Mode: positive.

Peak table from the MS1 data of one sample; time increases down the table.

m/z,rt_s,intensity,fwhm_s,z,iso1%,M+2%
100.006,669,1.0e1,2,-,-,-
117.963,670,1.3e1,3,-,-,-
163.990,670,8.5e0,2,-,-,-
182.988,671,1.2e1,5,-,-,-
100.509,672,3.3e1,29,-,-,-
115.966,672,2.6e1,31,-,-,-
129.058,672,6.1e0,5,-,-,-
534.203,672,6.1e0,3,-,-,-
102.010,672,5.1e0,5,-,-,-
117.966,673,8.1e0,4,-,-,-
506.253,673,7.1e0,2,-,-,-
291.196,673,1.6e1,5,-,-,-
471.150,673,1.1e1,5,-,-,-
110.018,674,4.4e1,5,-,-,-
337.275,674,4.7e1,5,-,-,-
542.329,675,2.6e1,4,1,31,-
110.522,675,8.9e0,6,-,-,-
100.010,675,7.1e0,5,-,-,-
101.072,675,7.1e0,4,-,-,-
452.242,676,4.6e1,6,-,-,-
287.626,676,2.6e1,5,-,-,-
278.616,676,1.0e1,3,-,-,-
186.962,677,4.5e1,15,-,-,-
619.251,677,2.1e1,5,-,-,-
412.198,677,2.1e1,4,-,-,-
548.800,677,9.1e0,4,-,-,-
130.968,677,2.9e1,26,-,-,-
548.290,677,1.4e1,3,-,-,-
453.238,677,1.3e1,4,-,-,-
546.796,677,9.1e0,4,2,89,-
101.076,677,8.1e0,4,-,-,-
575.275,677,7.9e0,4,-,-,-
184.077,677,7.1e0,6,-,-,-
111.521,678,3.3e1,11,-,-,-
633.193,678,3.1e1,3,-,-,-
143.961,678,2.3e1,6,-,-,-
158.006,678,2.0e1,5,-,-,-
637.189,678,1.7e1,5,-,-,-
337.166,678,1.1e1,5,-,-,-
287.125,678,1.1e1,3,-,-,-
165.991,678,1.0e1,10,-,-,-
581.273,679,1.4e1,6,-,-,-
112.969,679,7.1e0,4,-,-,-
288.128,679,6.1e0,5,-,-,-
258.889,680,7.5e0,7,-,-,-
635.196,680,3.5e1,7,-,-,-
112.519,680,1.9e1,14,-,-,-
154.993,680,1.9e1,8,-,-,-
111.518,680,1.7e1,3,-,-,-
110.019,681,3.8e1,35,-,-,-
130.012,681,1.2e1,7,-,-,-
145.928,681,7.1e0,5,-,-,-
537.303,681,4.1e1,5,-,-,-
184.983,681,2.3e1,5,-,-,-
569.230,682,1.4e1,5,-,-,-
144.985,682,1.0e1,7,-,-,-
571.243,682,9.1e0,4,-,-,-
309.198,682,7.2e0,6,-,-,-
241.888,683,2.2e1,12,-,-,-
498.310,683,1.5e1,5,-,-,-
775.426,683,1.1e1,3,-,-,-
101.071,683,1.1e1,4,-,-,-
117.966,683,1.2e1,7,-,-,-
199.987,684,1.0e1,5,-,-,-
139.988,684,4.7e1,23,-,-,-
128.953,684,2.8e1,4,-,-,-
143.961,684,2.1e1,5,-,-,-
156.990,684,8.1e0,3,-,-,-
112.963,685,1.2e1,9,-,-,-
100.008,685,1.1e1,4,-,-,-
165.983,686,1.2e1,4,-,-,-
159.965,686,1.0e1,7,-,-,-
100.506,687,2.7e1,3,-,-,-
334.243,687,1.8e1,5,-,-,-
558.150,687,1.7e1,4,-,-,-
334.252,688,1.9e1,5,-,-,-
100.015,688,9.9e0,7,-,-,-
281.089,688,7.1e0,4,-,-,-
111.519,689,2.6e1,16,-,-,-
141.992,689,1.5e1,4,-,-,-
140.995,689,2.1e1,9,-,-,-
505.259,689,2.1e1,3,-,-,-
300.978,689,1.1e1,5,-,-,-
337.278,690,2.3e1,3,-,-,-
117.963,690,1.5e1,4,-,-,-
527.240,691,2.0e1,6,-,-,-
559.171,691,1.5e1,6,-,-,-
114.967,691,8.0e0,3,-,-,-
101.070,691,1.1e1,9,-,-,-
155.003,692,1.2e1,8,-,-,-
111.982,692,1.4e1,4,-,-,-
579.292,693,2.8e1,2,-,-,-
574.245,693,1.0e1,4,-,-,-
452.234,693,4.5e1,5,1,20,-
546.791,693,9.1e0,4,-,-,-
113.016,694,1.7e1,10,-,-,-
287.126,694,1.3e1,4,-,-,-
112.961,694,1.3e1,4,-,-,-
159.969,694,8.1e0,4,-,-,-
182.193,694,6.1e0,3,-,-,-
113.964,695,4.2e1,6,-,-,-
165.994,695,6.3e0,4,-,-,-
497.317,696,2.5e1,5,-,-,-
311.031,696,1.5e1,4,-,-,-
533.342,697,2.1e1,3,-,-,-
112.516,697,1.7e1,5,-,-,-
117.959,697,1.1e1,9,-,-,-
498.306,697,1.0e1,4,-,-,-
165.987,697,1.4e1,5,-,-,-
130.009,697,1.0e1,4,-,-,-
329.257,697,8.1e0,3,-,-,-
100.016,697,7.0e0,5,-,-,-
568.229,698,3.4e1,5,-,-,-
309.207,698,1.1e1,5,-,-,-
101.507,699,9.1e0,7,-,-,-
141.961,699,4.3e1,5,-,-,-
115.965,699,2.4e1,20,-,-,-
186.963,700,3.3e1,4,-,-,-
597.301,700,2.9e1,7,-,-,-
149.956,700,6.1e0,3,-,-,-
184.984,701,3.7e1,15,-,-,-
101.074,701,8.1e0,3,-,-,-
650.218,701,6.1e0,5,-,-,-
144.982,701,1.1e1,4,-,-,-
651.198,701,1.0e1,5,-,-,-
241.885,702,1.6e1,5,-,-,-
101.009,702,6.1e0,3,-,-,-
128.954,703,2.8e1,20,-,-,-
142.993,703,9.1e0,5,-,-,-
113.013,704,2.0e1,3,-,-,-
184.989,704,2.8e1,4,-,-,-
130.007,704,1.6e1,7,-,-,-
138.974,704,7.7e0,5,-,-,-
522.285,706,4.1e1,6,-,-,-
111.984,706,1.1e1,5,-,-,-
110.523,706,5.3e0,4,-,-,-
159.973,707,6.1e0,2,-,-,-
280.231,707,1.5e1,3,-,-,-
138.982,708,8.1e0,5,-,-,-
143.957,708,2.4e1,8,-,-,-
158.003,708,2.2e1,5,-,-,-
145.957,708,1.6e1,5,-,-,-
182.972,709,2.8e1,5,-,-,-
1103.288,709,1.2e1,3,-,-,-
100.956,709,6.1e0,6,-,-,-
154.984,709,2.4e1,4,-,-,-
130.964,709,2.0e1,3,-,-,-
112.956,709,1.0e1,5,-,-,-
165.991,710,1.4e1,6,-,-,-
169.981,710,1.0e1,3,-,-,-
185.990,710,6.1e0,4,-,-,-
455.286,710,6.1e0,3,-,-,-
139.990,711,4.8e1,16,-,-,-
117.965,711,1.4e1,4,-,-,-
141.960,712,4.0e1,4,-,-,-
110.017,712,3.5e1,5,-,-,-
112.518,712,2.1e1,13,-,-,-
731.516,712,5.1e0,3,-,-,-
101.509,712,9.1e0,4,-,-,-
563.197,712,8.8e0,5,-,-,-
110.518,712,6.1e0,4,-,-,-
111.520,713,3.4e1,42,-,-,-
143.962,713,3.4e1,6,-,-,-
748.542,713,1.7e1,5,-,-,-
137.966,713,1.1e1,10,-,-,-
142.993,713,9.6e0,5,-,-,-
115.969,713,2.4e1,3,-,-,-
130.971,713,1.8e1,3,-,-,-
241.884,713,1.5e1,8,-,-,-
489.260,714,4.9e1,7,-,-,-
471.253,714,2.0e1,6,-,-,-
139.985,715,4.5e1,5,-,-,-
153.981,715,6.1e0,3,-,-,-
143.958,716,3.2e1,6,-,-,-
100.010,716,1.6e1,5,-,-,-
117.957,716,1.2e1,6,-,-,-
128.951,717,3.0e1,10,-,-,-
130.968,717,2.3e1,4,-,-,-
125.970,717,8.1e0,4,-,-,-
616.453,718,3.2e1,6,-,-,-
621.411,718,1.1e1,5,-,-,-
241.888,718,2.1e1,5,-,-,-
144.974,718,6.7e0,3,-,-,-
102.013,718,6.1e0,6,-,-,-
572.435,719,4.8e1,6,-,-,-
165.984,719,1.6e1,5,-,-,-
577.394,719,2.4e1,3,-,-,-
140.960,719,1.2e1,7,-,-,-
549.329,719,7.1e0,3,-,-,-
556.428,720,1.6e1,4,-,-,-
137.965,720,1.3e1,7,-,-,-
503.369,720,7.1e0,4,-,-,-
113.015,720,2.6e1,29,-,-,-
138.981,720,1.1e1,4,-,-,-
260.887,720,5.1e0,4,-,-,-
115.964,721,2.6e1,5,-,-,-
117.962,721,9.4e0,4,-,-,-
467.351,721,3.2e1,3,-,-,-
505.316,721,1.2e1,5,1,25,-
416.306,721,9.6e0,3,-,-,-
